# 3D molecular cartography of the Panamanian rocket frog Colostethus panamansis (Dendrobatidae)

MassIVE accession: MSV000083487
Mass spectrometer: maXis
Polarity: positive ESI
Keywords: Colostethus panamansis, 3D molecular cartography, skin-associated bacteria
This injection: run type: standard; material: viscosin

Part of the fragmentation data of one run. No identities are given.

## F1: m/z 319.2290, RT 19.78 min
[
[149.0286,254]
[150.0282,287]
[173.0936,167]
[175.0060,274]
[187.0960,239]
[193.1938,215]
[215.1668,176]
[222.1805,198]
[231.0947,200]
[268.1512,217]
[275.1320,231]
[300.2903,183]
[301.1104,170]
[319.2260,1000]
]

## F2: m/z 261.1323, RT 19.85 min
[
[121.0652,57]
[133.0766,67]
[154.0817,87]
[160.1343,58]
[186.0425,65]
[203.0757,77]
[207.0237,86]
[217.1087,60]
[218.1527,66]
[222.1823,55]
[241.1420,89]
[258.2799,61]
[259.1468,94]
[261.1308,1000]
]

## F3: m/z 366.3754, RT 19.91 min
[
[102.0904,78]
[111.0029,27]
[116.1145,29]
[164.9970,32]
[242.8688,27]
[266.2750,43]
[284.2940,1000]
[285.2974,329]
[286.2937,40]
[296.1905,28]
[320.2964,26]
[321.1837,36]
[347.1916,28]
[350.1996,30]
]

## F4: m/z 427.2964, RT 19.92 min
[
[112.0766,194]
[137.0046,195]
[149.1280,234]
[154.1241,182]
[195.0959,423]
[210.1582,286]
[213.1123,236]
[298.1623,850]
[309.3127,197]
[382.2326,562]
[410.2854,221]
[425.2278,194]
[425.2825,192]
[427.2941,1000]
]

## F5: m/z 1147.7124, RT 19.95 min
[
[117.0922,34]
[157.1268,36]
[166.0931,41]
[239.1619,34]
[299.0651,67]
[355.0710,193]
[356.0698,102]
[371.0980,117]
[373.1021,34]
[415.0389,40]
[430.0867,52]
[643.2018,35]
[1126.7220,43]
[1147.6997,1000]
]

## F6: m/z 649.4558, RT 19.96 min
[
[101.0572,25]
[140.9733,21]
[175.0652,19]
[213.0213,19]
[283.0306,20]
[289.0085,20]
[332.2788,21]
[334.1630,20]
[443.0084,22]
[594.3373,40]
[628.9384,19]
[647.4030,52]
[647.4804,31]
[649.4474,1000]
]

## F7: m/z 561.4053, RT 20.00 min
[
[151.0790,109]
[191.1424,155]
[209.0219,201]
[213.0735,110]
[219.0379,124]
[230.0290,106]
[267.0282,106]
[269.9899,101]
[447.0305,140]
[493.2969,119]
[517.2709,139]
[559.1240,1000]
[559.3827,509]
[559.5096,158]
]

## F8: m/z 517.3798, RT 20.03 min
[
[165.1173,217]
[169.0038,202]
[209.1008,188]
[234.1223,188]
[242.1495,205]
[251.0251,334]
[283.0424,271]
[285.7901,234]
[357.3290,150]
[400.2656,180]
[454.1802,154]
[480.2508,209]
[515.3546,1000]
[515.4507,159]
]

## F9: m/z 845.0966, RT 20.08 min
[
[117.0885,54]
[175.1294,117]
[186.1248,46]
[215.1490,59]
[233.1771,137]
[291.2098,43]
[371.0879,36]
[551.5004,36]
[591.4987,59]
[592.5188,38]
[842.1187,81]
[842.5859,42]
[843.5704,54]
[845.0853,1000]
]

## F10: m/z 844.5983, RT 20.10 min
[
[117.0888,482]
[175.1297,646]
[186.1236,1000]
[233.1732,688]
[234.1754,329]
[273.1851,318]
[291.2144,570]
[313.2034,207]
[351.2205,201]
[591.4933,316]
[653.3980,224]
[842.3992,284]
[842.5926,303]
[842.7132,274]
]

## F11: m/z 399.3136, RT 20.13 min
[
[103.1252,322]
[157.1307,281]
[194.0742,575]
[234.1165,367]
[240.9811,264]
[262.1529,308]
[266.0844,253]
[267.0992,473]
[284.1943,312]
[291.1698,1000]
[336.2240,384]
[337.2177,456]
[353.3404,322]
[370.2351,336]
]

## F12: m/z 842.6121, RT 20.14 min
[
[117.0925,930]
[175.1329,1000]
[176.1370,269]
[186.1266,276]
[215.1470,341]
[233.1769,426]
[255.1528,205]
[292.2204,269]
[651.3384,214]
[737.5308,235]
[795.5372,233]
[838.3978,196]
[839.3900,450]
[840.4011,486]
]

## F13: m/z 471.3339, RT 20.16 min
[
[118.0798,56]
[216.9286,63]
[238.9813,61]
[267.1231,56]
[283.0884,68]
[287.1510,64]
[289.1444,54]
[317.1015,72]
[320.1907,81]
[423.1972,106]
[423.2610,53]
[469.2004,97]
[469.3867,76]
[471.3279,1000]
]

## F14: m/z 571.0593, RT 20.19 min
[
[117.0857,67]
[123.0428,53]
[193.0854,56]
[252.0291,65]
[284.0992,58]
[311.0193,49]
[326.1471,49]
[435.2704,52]
[467.3159,53]
[507.2793,61]
[526.3381,49]
[568.3790,119]
[569.4841,84]
[571.0580,1000]
]

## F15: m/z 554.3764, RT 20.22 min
[
[147.0097,115]
[158.9581,180]
[216.9191,1000]
[226.0262,112]
[226.9479,629]
[233.1255,119]
[281.0500,127]
[296.2710,137]
[299.0685,139]
[397.2039,113]
[451.2624,113]
[530.3726,136]
[551.6142,160]
[551.6439,124]
]

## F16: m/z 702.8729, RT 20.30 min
[
[158.9621,256]
[200.9489,22]
[216.9177,30]
[226.9501,1000]
[251.0267,24]
[294.9423,46]
[298.9734,26]
[355.0723,26]
[362.9250,122]
[430.9130,72]
[554.8857,20]
[698.9987,40]
[699.4840,67]
[700.4354,19]
]

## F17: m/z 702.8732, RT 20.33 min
[
[158.9620,160]
[226.9498,1000]
[227.9547,51]
[256.1671,16]
[294.9374,32]
[356.0687,17]
[358.0699,16]
[362.9248,136]
[430.9131,42]
[597.2659,16]
[689.6410,26]
[698.9877,35]
[699.4873,46]
[699.9764,25]
]

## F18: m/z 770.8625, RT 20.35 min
[
[158.9636,98]
[226.9499,1000]
[251.0347,36]
[294.9350,145]
[325.2075,36]
[362.9201,161]
[362.9733,36]
[363.9333,37]
[430.9388,35]
[518.6728,36]
[519.1948,35]
[714.4434,34]
[768.1445,34]
[768.6599,37]
]

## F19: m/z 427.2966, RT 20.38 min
[
[125.0924,104]
[167.1024,135]
[168.1103,105]
[185.1174,120]
[195.1028,142]
[270.1695,150]
[298.1641,1000]
[299.1660,205]
[364.2247,170]
[382.2308,700]
[383.2422,171]
[409.2769,173]
[410.2745,113]
[427.2923,582]
]

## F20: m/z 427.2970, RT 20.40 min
[
[107.0846,204]
[213.1127,148]
[279.1708,244]
[280.1561,442]
[298.1646,1000]
[325.2131,178]
[336.2268,239]
[337.2185,223]
[381.2842,861]
[382.2323,671]
[382.2680,430]
[383.2734,200]
[409.2808,182]
[427.2984,753]
]

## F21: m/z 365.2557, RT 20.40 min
[
[112.0766,39]
[137.1365,31]
[157.1364,35]
[158.9685,35]
[173.0990,32]
[175.1455,35]
[206.1150,32]
[235.1446,35]
[263.1358,350]
[272.0515,35]
[292.2775,37]
[295.1737,44]
[322.1974,32]
[365.2524,1000]
]

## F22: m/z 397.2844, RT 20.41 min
[
[109.0970,85]
[115.1278,90]
[153.0873,77]
[166.1026,80]
[178.1190,135]
[186.9903,81]
[194.0832,132]
[206.1112,128]
[212.1516,122]
[291.1681,654]
[292.1691,207]
[318.2690,118]
[336.2280,1000]
[337.2267,344]
]

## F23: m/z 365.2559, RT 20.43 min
[
[112.0392,75]
[113.0963,81]
[143.0809,59]
[194.1523,58]
[218.0727,63]
[252.2641,79]
[263.1407,229]
[264.1404,137]
[280.1787,63]
[306.2195,67]
[317.2171,62]
[321.1928,57]
[345.2711,56]
[365.2511,1000]
]

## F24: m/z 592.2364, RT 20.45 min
[
[265.0466,135]
[310.3095,227]
[441.1621,200]
[477.2135,146]
[505.1998,243]
[523.2059,641]
[524.2110,419]
[533.1917,355]
[551.2027,1000]
[552.2110,435]
[553.2070,537]
[569.2106,450]
[570.2224,212]
[571.2122,136]
]

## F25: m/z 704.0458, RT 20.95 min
[
[137.0980,81]
[296.9614,94]
[337.0918,73]
[350.8147,71]
[354.9910,92]
[431.7200,70]
[433.2412,109]
[438.7455,72]
[540.8455,70]
[552.8173,73]
[573.5875,65]
[601.6270,74]
[644.0103,1000]
[645.0292,138]
]
